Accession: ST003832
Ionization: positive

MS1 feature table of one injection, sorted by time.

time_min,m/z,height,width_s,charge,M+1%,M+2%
19.02,736.748,4.2e4,11,-,-,-
19.02,780.711,3.9e4,8,-,-,-
19.05,224.912,2.2e5,12,-,-,-
19.05,268.902,1.1e5,14,-,-,-
19.05,228.910,9.9e4,14,-,-,-
19.05,674.746,6.9e4,11,-,-,-
19.05,608.777,5.9e4,14,-,-,-
19.05,436.840,5.0e4,12,-,-,-
19.07,478.794,1.5e5,9,-,-,-
19.07,518.787,9.2e4,8,-,-,-
19.07,584.758,8.7e4,9,-,-,-
19.07,456.812,7.6e4,11,-,-,-
19.07,163.133,6.6e4,77,-,-,-
19.07,690.721,5.3e4,6,-,-,-
19.07,708.757,5.1e4,8,-,-,-
19.07,686.776,4.8e4,9,-,-,-
19.07,646.758,4.8e4,8,-,-,-
19.07,540.794,4.7e4,9,-,-,-
19.07,290.268,3.8e4,49,-,-,-
19.10,372.829,3.0e5,11,-,-,-
19.10,412.822,2.0e5,11,-,-,-
19.10,144.922,8.3e4,12,-,-,-
19.10,224.128,8.0e4,87,-,-,-
19.10,600.732,5.7e4,9,-,-,-
19.10,558.830,5.2e4,12,-,-,-
19.10,518.812,5.1e4,9,-,-,-
19.10,144.932,4.8e4,15,-,-,-
19.10,602.794,4.4e4,11,-,-,-
19.10,664.794,4.3e4,11,-,-,-
19.10,580.813,4.2e4,11,-,-,-
19.10,624.776,4.2e4,8,-,-,-
19.10,684.713,3.8e4,6,-,-,-
19.12,350.847,2.0e5,12,-,-,-
19.12,428.796,1.5e5,9,-,-,-
19.12,494.768,1.3e5,9,-,-,-
19.12,228.196,1.2e5,72,-,-,-
19.12,308.856,8.6e4,9,-,-,-
19.12,434.830,7.7e4,12,-,-,-
19.12,496.830,7.2e4,11,-,-,-
19.12,412.848,6.8e4,12,-,-,-
19.12,472.786,5.5e4,9,-,-,-
19.12,534.761,5.5e4,8,-,-,-
19.12,616.704,4.9e4,8,-,-,-
19.12,702.749,4.6e4,6,-,-,-
19.12,680.767,4.6e4,8,-,-,-
19.12,534.786,4.3e4,12,-,-,-
19.12,374.827,4.2e4,11,-,-,-
19.12,618.768,4.2e4,8,-,-,-
19.12,144.881,3.9e4,15,-,-,-
19.12,678.704,3.9e4,6,-,-,-
19.12,640.750,3.8e4,8,-,-,-
19.15,388.803,2.0e5,12,-,-,-
19.15,202.892,1.4e5,22,-,-,-
19.15,328.865,1.2e5,12,-,-,-
19.15,80.954,1.1e5,25,-,-,-
19.15,510.742,9.8e4,11,-,-,-
19.15,244.883,7.4e4,16,-,-,-
19.15,512.804,6.9e4,12,-,-,-
19.15,450.804,6.6e4,12,-,-,-
19.15,574.804,5.7e4,12,-,-,-
19.15,488.760,5.4e4,12,-,-,-
19.15,240.886,4.8e4,12,-,-,-
19.15,632.678,4.5e4,8,-,-,-
19.15,596.786,4.3e4,9,-,-,-
19.15,390.801,4.3e4,9,-,-,-
19.15,696.740,3.9e4,11,-,-,-
19.18,322.831,3.9e5,14,-,-,-
19.18,191.128,2.2e5,75,-,-,-
19.18,366.821,1.5e5,16,-,-,-
19.18,88.112,9.8e4,89,-,-,-
19.18,324.829,8.8e4,12,-,-,-
19.18,444.770,8.5e4,12,-,-,-
19.18,428.821,7.4e4,12,-,-,-
19.18,466.777,5.9e4,19,-,-,-
19.18,612.759,5.5e4,12,-,-,-
19.18,331.002,5.0e4,71,-,-,-
19.18,550.760,4.2e4,9,-,-,-
19.18,171.138,4.1e4,72,-,-,-
19.20,526.716,7.4e4,12,-,-,-
19.20,590.779,6.8e4,12,-,-,-
19.20,160.894,6.2e4,11,-,-,-
19.20,189.196,4.7e4,68,-,-,-
19.20,156.945,4.5e4,25,-,-,-
19.20,243.980,4.1e4,31,-,-,-
19.20,734.698,3.7e4,9,-,-,-
19.23,404.777,1.4e5,19,-,-,-
19.23,344.839,1.2e5,19,-,-,-
19.23,566.733,4.5e4,16,-,-,-
19.23,504.734,4.4e4,20,-,-,-
19.23,175.090,4.2e4,68,-,-,-
19.23,750.671,3.9e4,17,-,-,-
19.25,338.805,2.7e5,25,-,-,-
19.25,260.857,2.4e5,22,-,-,-
19.25,382.795,1.8e5,25,-,-,-
19.25,444.795,9.1e4,20,-,-,-
19.25,340.803,7.5e4,23,-,-,-
19.25,606.753,7.4e4,33,-,-,-
19.25,160.908,7.2e4,20,-,-,-
19.25,644.708,6.7e4,33,-,-,-
19.25,528.779,6.0e4,19,-,-,-
19.25,628.734,5.9e4,17,-,-,-
19.25,384.793,5.9e4,19,-,-,-
19.25,160.907,4.0e4,29,-,-,-
19.25,406.775,4.0e4,17,-,-,-
19.28,218.866,1.6e5,22,-,-,-
19.28,420.751,1.2e5,31,-,-,-
19.28,460.770,9.7e4,30,-,-,-
19.28,544.753,7.0e4,34,-,-,-
19.28,542.690,6.7e4,19,-,-,-
19.28,460.744,6.4e4,17,-,-,-
19.28,476.718,5.6e4,31,-,-,-
19.28,429.240,5.0e4,45,-,-,-
19.28,262.855,4.7e4,25,-,-,-
19.28,164.898,4.7e4,22,-,-,-
19.28,362.811,4.3e4,22,-,-,-
19.28,666.690,4.1e4,19,-,-,-
19.28,728.690,3.9e4,36,-,-,-
19.31,96.928,4.3e5,25,-,-,-
19.31,354.779,2.1e5,28,-,-,-
19.31,138.920,8.7e4,25,-,-,-
19.31,278.829,7.7e4,22,-,-,-
19.31,482.752,6.8e4,31,-,-,-
19.31,160.895,5.8e4,22,-,-,-
19.31,582.708,5.1e4,28,-,-,-
19.31,766.645,4.9e4,12,-,-,-
19.31,322.857,4.8e4,23,-,-,-
19.31,130.050,3.8e4,70,-,-,-
19.33,360.813,1.3e5,26,-,-,-
19.33,398.769,1.3e5,30,-,-,-
19.33,180.871,1.1e5,22,-,-,-
19.33,744.664,5.4e4,30,-,-,-
19.33,682.663,4.4e4,28,-,-,-
19.33,782.619,4.3e4,26,-,-,-
19.33,422.749,4.2e4,30,-,-,-
19.38,250.891,3.9e5,5,-,-,-
19.38,115.050,7.7e4,86,-,-,-
19.38,194.118,6.3e4,71,-,-,-
19.38,160.896,6.0e4,11,-,-,-
19.38,176.869,5.3e4,17,-,-,-
19.38,176.883,4.0e4,17,-,-,-
19.41,232.842,2.4e5,23,-,-,-
19.41,356.777,7.4e4,28,-,-,-
19.41,338.831,5.5e4,23,-,-,-
19.41,378.785,5.4e4,22,-,-,-
19.41,558.663,4.8e4,30,-,-,-
19.41,462.768,4.2e4,30,-,-,-
19.44,314.787,3.4e5,23,-,-,-
19.44,276.831,2.5e5,22,-,-,-
19.44,376.787,1.4e5,23,-,-,-
19.44,316.785,1.3e5,23,-,-,-
19.44,370.753,8.3e4,23,-,-,-
19.44,234.840,8.1e4,20,-,-,-
19.44,476.744,7.5e4,23,-,-,-
19.44,560.726,7.3e4,26,-,-,-
19.44,414.743,7.0e4,23,-,-,-
19.44,498.726,5.5e4,26,-,-,-
19.44,172.919,5.1e4,26,-,-,-
19.44,662.680,5.0e4,16,-,-,-
19.44,400.767,5.0e4,28,-,-,-
19.44,416.741,4.1e4,20,-,-,-
19.44,576.700,3.9e4,17,-,-,-
19.46,250.051,3.2e5,34,-,-,-
19.46,622.725,9.0e4,28,-,-,-
19.46,436.725,7.9e4,26,-,-,-
19.46,660.682,7.2e4,23,-,-,-
19.46,638.699,5.5e4,17,-,-,-
19.46,598.682,4.9e4,26,-,-,-
19.46,760.637,4.8e4,22,-,-,-
19.49,520.709,4.1e4,31,-,-,-
19.51,171.113,3.6e5,81,-,-,-
19.51,251.185,8.4e4,75,-,-,-
19.51,217.107,7.0e4,74,-,-,-
19.51,150.027,4.0e4,65,-,-,-
19.54,250.891,8.9e4,6,-,-,-
19.54,178.123,7.0e4,80,-,-,-
19.75,244.190,6.0e4,72,-,-,-
19.77,172.133,1.6e5,68,-,-,-
19.77,388.803,7.2e4,20,-,-,-
19.77,195.123,7.1e4,75,-,-,-
19.77,208.154,6.2e4,78,-,-,-
19.77,202.180,5.4e4,68,-,-,-
19.77,119.040,4.1e4,37,-,-,-
19.77,152.047,3.8e4,65,-,-,-
19.80,268.863,4.5e4,20,-,-,-
19.85,136.062,1.5e5,77,-,-,-
19.85,306.858,1.3e5,19,-,-,-
19.85,372.829,5.8e4,16,-,-,-
19.85,412.822,4.0e4,12,-,-,-
19.85,428.796,3.8e4,16,-,-,-
19.88,350.848,4.7e4,17,-,-,-
19.90,144.982,2.8e5,11,-,-,-
19.93,250.891,1.8e5,16,-,-,-
19.93,184.920,1.4e5,17,-,-,-
19.95,276.195,1.4e5,77,-,-,-
19.95,164.067,9.4e4,50,-,-,-
19.95,104.071,7.6e4,74,-,-,-
19.95,138.056,5.7e4,39,-,-,-
19.95,234.077,5.6e4,14,-,-,-
19.95,194.085,4.9e4,68,-,-,-
19.95,139.018,4.4e4,45,-,-,-
19.95,176.139,4.2e4,9,-,-,-
19.98,143.040,1.5e5,37,-,-,-
19.98,239.139,1.3e5,65,-,-,-
19.98,123.040,8.1e4,56,-,-,-
19.98,197.017,7.0e4,17,-,-,-
